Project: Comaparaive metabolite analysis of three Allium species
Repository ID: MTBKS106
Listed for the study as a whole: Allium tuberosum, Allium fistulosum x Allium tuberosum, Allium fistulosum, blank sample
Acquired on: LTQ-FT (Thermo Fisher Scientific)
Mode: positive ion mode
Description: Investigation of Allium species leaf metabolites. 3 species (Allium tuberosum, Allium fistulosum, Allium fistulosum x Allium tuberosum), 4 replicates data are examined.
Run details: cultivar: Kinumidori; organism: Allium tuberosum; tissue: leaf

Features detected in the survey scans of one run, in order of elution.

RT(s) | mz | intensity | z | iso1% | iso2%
2034 | 241.074 | 3.1e5 | - | - | -
2034 | 282.101 | 1.2e5 | - | - | -
2034 | 559.215 | 1.2e5 | 1 | 28 | -
2039 | 241.075 | 2.9e5 | 1 | 6 | -
2042 | 235.181 | 3.1e5 | - | - | -
2048 | 282.101 | 1.2e5 | - | - | -
2053 | 241.074 | 3.1e5 | - | - | -
2055 | 224.012 | 1.2e5 | - | - | -
2057 | 810.918 | 5.3e5 | - | - | -
2058 | 235.180 | 3.2e5 | - | - | -
2062 | 811.920 | 8.7e4 | - | - | -
2063 | 378.036 | 3.7e5 | - | - | -
2067 | 316.284 | 1.2e5 | 1 | 24 | -
2075 | 241.075 | 3.0e5 | - | - | -
2080 | 1017.798 | 1.4e5 | 2 | 93 | -
2080 | 814.640 | 1.0e5 | - | - | -
2080 | 316.092 | 9.1e4 | - | - | -
2082 | 1004.569 | 1.9e5 | 1 | 17 | -
2082 | 1338.422 | 1.5e5 | 3 | 245 | -
2082 | 814.440 | 1.3e5 | - | - | -
2082 | 814.841 | 9.3e4 | - | - | -
2084 | 241.075 | 3.3e5 | 1 | 6 | -
2086 | 1004.318 | 1.8e5 | 2 | 91 | -
2086 | 1005.070 | 1.1e5 | - | - | -
2087 | 235.181 | 3.9e5 | - | - | -
2087 | 241.074 | 3.6e5 | 1 | 5 | -
2087 | 609.291 | 1.2e5 | - | - | -
2089 | 332.280 | 1.8e5 | 1 | 19 | -
2091 | 224.012 | 1.5e5 | - | - | -
2098 | 315.094 | 3.7e5 | - | - | -
2098 | 241.075 | 3.1e5 | 1 | 6 | 14
2098 | 282.101 | 1.5e5 | - | - | -
2100 | 235.181 | 3.2e5 | - | - | -
2108 | 241.075 | 3.1e5 | - | - | -
2117 | 241.075 | 3.0e5 | - | - | -
2119 | 235.181 | 3.5e5 | 1 | 19 | -
2121 | 241.074 | 3.4e5 | - | - | -
2121 | 282.101 | 1.6e5 | 1 | 11 | -
2126 | 1201.901 | 1.6e5 | 2 | 72 | -
2126 | 972.705 | 1.5e5 | - | - | -
2126 | 972.505 | 1.5e5 | - | - | -
2126 | 972.304 | 1.1e5 | 1 | 43 | -
2126 | 1215.129 | 1.1e5 | 2 | 75 | -
2126 | 559.215 | 8.9e4 | - | - | -
2128 | 235.181 | 3.7e5 | - | - | -
2128 | 241.075 | 3.3e5 | 1 | 6 | -
2128 | 1215.380 | 1.3e5 | 1 | 24 | -
2128 | 1201.650 | 1.2e5 | 2 | 142 | -
2128 | 972.906 | 1.0e5 | - | - | -
2136 | 224.012 | 1.4e5 | - | - | -
2138 | 241.074 | 3.4e5 | - | - | -
2143 | 318.300 | 4.2e5 | 1 | 22 | -
2144 | 241.074 | 2.9e5 | - | - | -
2148 | 315.093 | 4.3e5 | - | - | -
2151 | 235.181 | 3.5e5 | - | - | -
2163 | 235.180 | 4.0e5 | - | - | -
2176 | 677.374 | 1.0e5 | 1 | 33 | -
2179 | 540.612 | 9.5e4 | - | - | -
2181 | 235.180 | 4.0e5 | 1 | 13 | -
2185 | 235.181 | 3.4e5 | - | - | -
2196 | 254.089 | 1.1e5 | - | - | -
2200 | 253.086 | 4.5e6 | 1 | 2 | 1
2202 | 254.089 | 6.9e5 | 1 | 5 | -
2202 | 861.358 | 1.6e5 | 1 | 48 | -
2202 | 605.089 | 1.1e5 | 1 | 30 | -
2203 | 253.086 | 4.4e6 | 1 | 2 | 1
2203 | 254.089 | 7.6e5 | 1 | 5 | -
2203 | 505.164 | 6.4e5 | 1 | 48 | -
2203 | 639.258 | 1.3e5 | 1 | 51 | -
2205 | 249.206 | 1.3e5 | - | - | -
2207 | 266.232 | 1.8e5 | - | - | -
2213 | 266.232 | 2.2e5 | 1 | 20 | -
2213 | 249.206 | 2.1e5 | 1 | 13 | -
2216 | 249.207 | 1.7e5 | 1 | 15 | -
2221 | 609.291 | 1.1e5 | - | - | -
2226 | 235.181 | 4.1e5 | 1 | 17 | -
2226 | 237.044 | 1.1e5 | - | - | -
2229 | 235.180 | 4.2e5 | 1 | 17 | -
2244 | 235.181 | 3.9e5 | 1 | 13 | -
2257 | 235.180 | 4.0e5 | - | - | -
2284 | 235.180 | 4.3e5 | 1 | 15 | -
2292 | 315.093 | 5.3e5 | - | - | -
2297 | 316.093 | 1.2e5 | 1 | 8 | -
2310 | 315.093 | 5.0e5 | - | - | -
2320 | 235.181 | 4.1e5 | - | - | -
2320 | 599.410 | 3.9e5 | 1 | 30 | 7
2326 | 235.180 | 4.4e5 | - | - | -
2335 | 235.180 | 4.5e5 | 1 | 15 | -
2340 | 315.093 | 5.9e5 | - | - | -
2351 | 315.093 | 5.9e5 | - | - | -
2355 | 235.180 | 4.5e5 | 1 | 14 | -
2362 | 520.340 | 8.8e4 | 1 | 34 | -
2365 | 315.093 | 5.8e5 | - | - | -
2369 | 235.181 | 4.4e5 | - | - | -
2374 | 235.180 | 4.5e5 | - | - | -
2383 | 315.093 | 6.2e5 | - | - | -
2392 | 540.613 | 1.0e5 | - | - | -
2396 | 235.181 | 4.8e5 | 1 | 13 | -
2396 | 316.096 | 1.3e5 | - | - | -
2396 | 810.903 | 8.9e4 | - | - | -
2400 | 316.093 | 1.5e5 | - | - | -
2414 | 235.180 | 4.6e5 | 1 | 17 | -
2425 | 540.612 | 9.1e4 | - | - | -
2432 | 315.093 | 6.7e5 | - | - | -
2432 | 235.181 | 4.8e5 | - | - | -
2441 | 316.093 | 1.5e5 | 1 | 6 | -
2442 | 235.181 | 4.9e5 | 1 | 11 | -
2447 | 415.212 | 1.7e5 | 1 | 33 | -
2447 | 1023.488 | 1.5e5 | 1 | 56 | 23
2451 | 497.310 | 9.6e4 | - | - | -
2454 | 515.322 | 2.4e5 | 1 | 20 | -
2458 | 235.181 | 5.2e5 | - | - | -
2479 | 235.181 | 5.1e5 | 1 | 15 | -
2479 | 537.150 | 1.0e5 | - | - | -
2481 | 317.090 | 9.7e4 | - | - | -
2482 | 315.094 | 6.9e5 | - | - | -
2489 | 599.410 | 8.0e5 | 1 | 37 | 6
2489 | 317.090 | 9.4e4 | 1 | 14 | -
2490 | 599.401 | 1.5e5 | - | - | -
2492 | 315.094 | 7.0e5 | - | - | -
2498 | 315.093 | 7.5e5 | - | - | -
2500 | 609.292 | 1.3e5 | - | - | -
2505 | 235.181 | 5.1e5 | 1 | 15 | -
2514 | 316.093 | 1.6e5 | - | - | -
2521 | 235.181 | 4.8e5 | - | - | -
2523 | 463.131 | 2.8e5 | - | - | -
2524 | 315.093 | 7.6e5 | 1 | 10 | 2
2526 | 235.181 | 5.2e5 | 1 | 12 | -
2526 | 316.093 | 1.6e5 | 1 | 9 | -
2535 | 390.112 | 1.1e5 | - | - | -
2535 | 317.090 | 9.6e4 | - | - | -
2540 | 599.411 | 1.4e5 | 1 | 30 | -
2540 | 810.400 | 1.0e5 | - | - | -
2543 | 315.094 | 5.0e5 | - | - | -
2545 | 235.181 | 5.6e5 | 1 | 16 | -
2559 | 390.112 | 1.1e5 | - | - | -
2559 | 540.948 | 1.0e5 | - | - | -
2559 | 1101.699 | 1.0e5 | - | - | -
2568 | 235.181 | 4.9e5 | - | - | -
2571 | 235.181 | 6.3e5 | - | - | -
2571 | 463.132 | 2.9e5 | - | - | -
2577 | 583.415 | 2.2e6 | 1 | 47 | 9
2577 | 584.409 | 1.3e5 | - | - | -
2578 | 389.113 | 3.3e5 | - | - | -
2578 | 380.034 | 2.2e5 | - | - | -
2585 | 235.181 | 5.5e5 | - | - | -
2588 | 540.613 | 1.2e5 | - | - | -
2593 | 235.181 | 6.4e5 | 1 | 12 | -
2593 | 463.131 | 3.2e5 | - | - | -
2607 | 463.131 | 3.3e5 | 1 | 26 | -
2614 | 609.272 | 2.1e5 | 1 | 30 | -
2614 | 236.184 | 1.1e5 | - | - | -
2619 | 390.112 | 1.2e5 | - | - | -
2619 | 1137.341 | 9.6e4 | 3 | 111 | -
2621 | 235.181 | 6.4e5 | - | - | -
2635 | 463.131 | 3.7e5 | - | - | -
2635 | 380.033 | 2.6e5 | - | - | -
2636 | 235.181 | 6.7e5 | - | - | -
2642 | 390.112 | 1.2e5 | - | - | -
2647 | 463.132 | 3.6e5 | 1 | 28 | 3
2648 | 389.112 | 4.2e5 | - | - | -
2654 | 390.112 | 1.3e5 | - | - | -
2661 | 235.181 | 5.8e5 | 1 | 14 | 2
2666 | 379.039 | 1.1e5 | - | - | -
2673 | 390.112 | 1.4e5 | - | - | -
2675 | 235.181 | 5.9e5 | 1 | 18 | -
2678 | 376.038 | 7.4e5 | - | - | -
2678 | 380.034 | 2.5e5 | - | - | -
2688 | 463.131 | 3.9e5 | - | - | -
2695 | 380.034 | 2.3e5 | - | - | -
2699 | 235.181 | 7.0e5 | - | - | -
2702 | 380.034 | 2.3e5 | - | - | -
2704 | 235.181 | 6.9e5 | - | - | -
2726 | 389.112 | 4.8e5 | - | - | -
2726 | 380.033 | 2.6e5 | - | - | -
2726 | 758.572 | 2.2e5 | - | - | -
2726 | 601.427 | 1.3e5 | 1 | 38 | -
2730 | 236.184 | 1.1e5 | - | - | -
2738 | 235.181 | 7.7e5 | - | - | -
2738 | 389.112 | 4.9e5 | - | - | -
2740 | 609.293 | 1.1e5 | - | - | -
2743 | 391.110 | 9.3e4 | - | - | -
2747 | 235.181 | 6.9e5 | - | - | -
2752 | 753.554 | 4.5e5 | 1 | 51 | 14
2753 | 235.181 | 7.8e5 | - | - | -
2753 | 389.112 | 5.5e5 | - | - | -
2753 | 379.040 | 1.2e5 | - | - | -
2755 | 376.039 | 8.1e5 | - | - | -
2755 | 592.503 | 1.5e5 | - | - | -
2759 | 933.639 | 1.0e5 | - | - | -
2765 | 235.181 | 7.2e5 | - | - | -
2765 | 915.607 | 2.8e5 | 1 | 51 | -
2765 | 379.039 | 1.2e5 | - | - | -
2767 | 932.635 | 1.8e5 | - | - | -
2770 | 380.033 | 2.7e5 | - | - | -
2770 | 236.184 | 1.2e5 | - | - | -
2774 | 591.500 | 4.0e5 | - | - | -
2778 | 379.039 | 1.1e5 | - | - | -
2780 | 376.039 | 7.9e5 | - | - | -
2780 | 235.181 | 7.6e5 | - | - | -
2789 | 235.181 | 7.9e5 | 1 | 15 | -
2791 | 376.034 | 9.9e4 | - | - | -
2796 | 609.293 | 1.1e5 | - | - | -
2797 | 235.183 | 8.8e4 | - | - | -
2800 | 376.039 | 8.1e5 | - | - | -
2800 | 235.181 | 7.9e5 | 1 | 15 | -
2800 | 378.037 | 7.0e5 | 1 | 2 | 32
2800 | 379.039 | 1.3e5 | - | - | -
2804 | 235.181 | 7.8e5 | 1 | 15 | -
2808 | 389.113 | 4.7e5 | 1 | 27 | -
2811 | 782.556 | 2.2e5 | - | - | -
2813 | 376.039 | 7.7e5 | - | - | -
2813 | 235.181 | 7.5e5 | 1 | 15 | -
2813 | 378.037 | 6.6e5 | - | - | -
2826 | 235.181 | 8.7e5 | 1 | 14 | -
2826 | 376.039 | 8.4e5 | - | - | -
2826 | 378.036 | 6.9e5 | 1 | 18 | 38
2832 | 380.033 | 2.6e5 | - | - | -
2834 | 235.181 | 8.3e5 | 1 | 14 | -
2842 | 379.039 | 1.2e5 | 1 | 6 | -
2842 | 236.185 | 9.4e4 | - | - | -
2848 | 235.181 | 8.4e5 | - | - | -
2854 | 235.181 | 7.9e5 | 1 | 16 | -
2858 | 759.575 | 9.2e4 | - | - | -
2860 | 235.181 | 8.6e5 | 1 | 13 | -
2864 | 783.577 | 1.1e6 | - | - | -
2865 | 783.560 | 1.6e5 | - | - | -
2865 | 377.042 | 1.1e5 | - | - | -
2868 | 235.181 | 8.4e5 | - | - | -
2874 | 376.039 | 8.2e5 | - | - | -
2874 | 784.580 | 2.6e5 | - | - | -
2874 | 716.526 | 1.9e5 | 1 | 47 | -
2874 | 236.184 | 1.3e5 | - | - | -
2874 | 609.293 | 1.1e5 | - | - | -
2874 | 235.183 | 9.2e4 | - | - | -
2875 | 379.039 | 1.2e5 | - | - | -
2878 | 380.034 | 2.4e5 | - | - | -
2885 | 782.572 | 2.3e6 | - | - | -
2885 | 376.039 | 8.0e5 | - | - | -
2885 | 464.131 | 1.4e5 | - | - | -
2891 | 1390.854 | 1.0e5 | - | - | -
2894 | 376.039 | 7.6e5 | - | - | -
2898 | 235.181 | 8.1e5 | - | - | -
2898 | 376.039 | 7.6e5 | - | - | -
2904 | 380.033 | 2.7e5 | - | - | -
2905 | 609.293 | 1.1e5 | 1 | 29 | -
2909 | 235.181 | 8.5e5 | 1 | 15 | -
2909 | 376.039 | 8.1e5 | - | - | -
2909 | 537.151 | 2.1e5 | - | - | -
2909 | 465.129 | 9.8e4 | 1 | 26 | -
2912 | 235.181 | 8.9e5 | 1 | 14 | -
2914 | 463.132 | 4.9e5 | 1 | 27 | -
2916 | 376.039 | 8.4e5 | - | - | -
2916 | 379.039 | 1.2e5 | - | - | -
2922 | 235.180 | 8.4e5 | 1 | 1 | 1
2925 | 380.033 | 2.5e5 | 1 | 22 | -
2926 | 235.181 | 8.9e5 | 1 | 1 | -
2926 | 1391.858 | 8.8e4 | - | - | -
2928 | 757.561 | 5.7e5 | - | - | -
2928 | 236.184 | 1.4e5 | - | - | -
2928 | 756.574 | 9.6e4 | - | - | -
2932 | 236.185 | 1.1e5 | - | - | -
2935 | 376.039 | 7.7e5 | - | - | -
2935 | 380.033 | 2.4e5 | - | - | -
2935 | 756.542 | 1.7e5 | - | - | -
2935 | 758.562 | 1.0e5 | - | - | -
2938 | 1364.839 | 1.2e5 | 1 | 91 | -
2939 | 756.558 | 1.3e6 | - | - | -
2940 | 379.039 | 1.1e5 | - | - | -
2942 | 376.039 | 7.5e5 | - | - | -
2947 | 235.181 | 8.1e5 | - | - | -
2954 | 376.039 | 7.8e5 | - | - | -
2954 | 378.036 | 6.6e5 | 1 | 18 | -
2956 | 235.181 | 8.8e5 | 1 | 14 | -
2963 | 780.540 | 1.4e5 | - | - | -
2964 | 235.181 | 8.7e5 | - | - | -
2966 | 380.033 | 2.5e5 | - | - | -
2970 | 780.557 | 1.4e6 | 1 | 47 | 13
2971 | 376.039 | 8.2e5 | - | - | -
2971 | 380.033 | 2.4e5 | - | - | -
2971 | 236.184 | 1.3e5 | - | - | -
2973 | 780.540 | 1.4e5 | 1 | 56 | -
2975 | 1388.840 | 1.1e5 | - | - | -
2978 | 235.181 | 8.4e5 | 1 | 13 | -
2982 | 465.129 | 9.3e4 | - | - | -
2982 | 599.412 | 9.3e4 | 1 | 43 | -
2985 | 378.036 | 6.9e5 | - | - | -
2991 | 1389.844 | 8.8e4 | - | - | -
2995 | 235.181 | 9.2e5 | 1 | 14 | -
2995 | 376.039 | 8.6e5 | - | - | -
2995 | 378.036 | 7.3e5 | 1 | 18 | 2
3011 | 376.039 | 8.2e5 | - | - | -
3016 | 235.181 | 9.0e5 | 1 | 15 | -
3016 | 380.033 | 2.9e5 | - | - | -
3024 | 376.039 | 9.0e5 | - | - | -
3024 | 378.037 | 7.8e5 | - | - | -
3024 | 236.184 | 1.3e5 | - | - | -
3028 | 235.181 | 9.2e5 | - | - | -
3031 | 235.181 | 8.1e5 | - | - | -
3034 | 609.294 | 1.1e5 | - | - | -
3038 | 236.185 | 1.2e5 | - | - | -
3039 | 376.039 | 7.8e5 | 1 | 1 | -
3039 | 667.180 | 9.0e4 | - | - | -
3042 | 380.034 | 2.2e5 | - | - | -
3048 | 376.039 | 8.0e5 | - | - | -
3048 | 1139.661 | 3.0e5 | 1 | 68 | -
3052 | 235.181 | 8.9e5 | - | - | -
3054 | 380.033 | 2.6e5 | - | - | -
3061 | 235.181 | 9.5e5 | 1 | 14 | -
3061 | 380.034 | 2.7e5 | 1 | 16 | 13
3063 | 376.039 | 7.8e5 | - | - | -
3064 | 235.181 | 8.6e5 | 1 | 16 | -
3065 | 519.141 | 9.1e4 | - | - | -
3070 | 379.039 | 1.2e5 | - | - | -
3076 | 619.439 | 1.6e5 | 1 | 44 | 11
3079 | 235.181 | 9.5e5 | - | - | -
3079 | 376.039 | 8.2e5 | - | - | -
3079 | 617.423 | 8.7e4 | 1 | 30 | 25
3080 | 378.037 | 6.6e5 | - | - | -
3088 | 379.039 | 1.2e5 | - | - | -
3089 | 236.185 | 1.3e5 | - | - | -
3094 | 376.039 | 7.9e5 | - | - | -
3095 | 235.181 | 9.3e5 | - | - | -
3100 | 380.033 | 2.6e5 | - | - | -
3100 | 236.184 | 1.3e5 | - | - | -
3104 | 758.574 | 2.0e5 | 1 | 39 | -
3112 | 235.181 | 8.0e5 | - | - | -
3112 | 554.178 | 2.0e5 | - | - | -
3117 | 376.039 | 8.0e5 | - | - | -
3118 | 235.181 | 8.9e5 | 1 | 15 | -
3118 | 609.272 | 2.7e5 | - | - | -
3120 | 379.040 | 1.2e5 | - | - | -
3121 | 609.294 | 1.4e5 | - | - | -
3123 | 376.039 | 7.6e5 | - | - | -
3126 | 702.217 | 1.8e5 | 1 | 45 | -
3134 | 235.181 | 1.0e6 | - | - | -
3134 | 378.036 | 7.3e5 | - | - | -
3143 | 236.184 | 1.3e5 | - | - | -
3146 | 378.036 | 6.2e5 | - | - | -
3151 | 236.184 | 1.2e5 | 1 | 13 | -
3156 | 776.237 | 9.9e4 | - | - | -
3159 | 376.039 | 7.0e5 | - | - | -
3161 | 235.181 | 9.0e5 | 1 | 14 | -
3161 | 1123.687 | 5.3e5 | - | - | -
3161 | 1125.693 | 1.2e5 | - | - | -
3162 | 235.182 | 9.8e4 | - | - | -
3164 | 617.423 | 8.6e4 | 1 | 39 | -
3170 | 716.233 | 9.8e4 | - | - | -
3172 | 376.039 | 7.1e5 | - | - | -
3172 | 1123.649 | 9.8e4 | - | - | -
3173 | 235.183 | 1.1e5 | - | - | -
3180 | 796.598 | 1.3e5 | 1 | 47 | 11
3180 | 236.184 | 1.3e5 | - | - | -
3185 | 235.181 | 8.3e5 | 1 | 14 | -
3185 | 378.036 | 5.9e5 | 1 | 17 | 4
3185 | 601.428 | 1.7e5 | 1 | 41 | 11
3197 | 236.184 | 1.2e5 | - | - | -
3200 | 599.412 | 2.1e6 | 1 | 45 | 7
3200 | 599.401 | 4.3e5 | 1 | 35 | 9
3200 | 615.408 | 1.2e5 | 1 | 36 | -
3200 | 583.417 | 1.0e5 | 1 | 45 | -
3206 | 235.181 | 8.2e5 | 1 | 14 | 1
3206 | 376.039 | 6.4e5 | - | - | -
3206 | 379.041 | 9.5e4 | - | - | -
3210 | 615.501 | 1.9e5 | 1 | 34 | -
3210 | 794.583 | 1.5e5 | 1 | 51 | -
3210 | 1271.739 | 1.2e5 | 1 | 84 | 39
3210 | 777.556 | 9.0e4 | 1 | 47 | 8
3211 | 236.185 | 1.2e5 | - | - | -
3223 | 599.412 | 3.1e6 | 1 | 46 | 8
3223 | 378.036 | 4.5e5 | - | - | -
3223 | 615.408 | 1.5e5 | 1 | 40 | -
3223 | 583.418 | 1.1e5 | 1 | 44 | -
3225 | 599.401 | 5.6e5 | 1 | 36 | 9
3225 | 236.184 | 1.1e5 | - | - | -
3229 | 235.181 | 8.4e5 | - | - | -
3229 | 376.039 | 6.4e5 | - | - | -
3230 | 617.423 | 2.0e5 | 1 | 43 | 9
3235 | 380.033 | 2.1e5 | - | - | -
3235 | 770.583 | 8.7e4 | 1 | 44 | -
3239 | 376.039 | 6.7e5 | - | - | -
3239 | 378.036 | 5.5e5 | - | - | -
3239 | 236.184 | 1.2e5 | - | - | -
3250 | 282.280 | 1.0e5 | 1 | 15 | -
3254 | 376.039 | 7.1e5 | 1 | 11 | 7
3254 | 1124.690 | 3.4e5 | - | - | -
3254 | 282.280 | 1.0e5 | 1 | 15 | -
3254 | 379.040 | 1.0e5 | - | - | -
3262 | 235.181 | 9.0e5 | 1 | 2 | -
3262 | 236.184 | 1.3e5 | - | - | -
3272 | 380.033 | 2.3e5 | - | - | -
3281 | 235.181 | 8.0e5 | - | - | -
3287 | 380.033 | 2.0e5 | 1 | 15 | -
3287 | 642.214 | 1.5e5 | - | - | -
3287 | 629.197 | 1.2e5 | 1 | 18 | -
3289 | 630.195 | 9.0e4 | - | - | -
3298 | 235.181 | 7.6e5 | - | - | -
3298 | 628.198 | 3.0e5 | - | - | -
3298 | 758.573 | 2.6e5 | 1 | 40 | 9
3303 | 818.918 | 1.2e5 | - | - | -
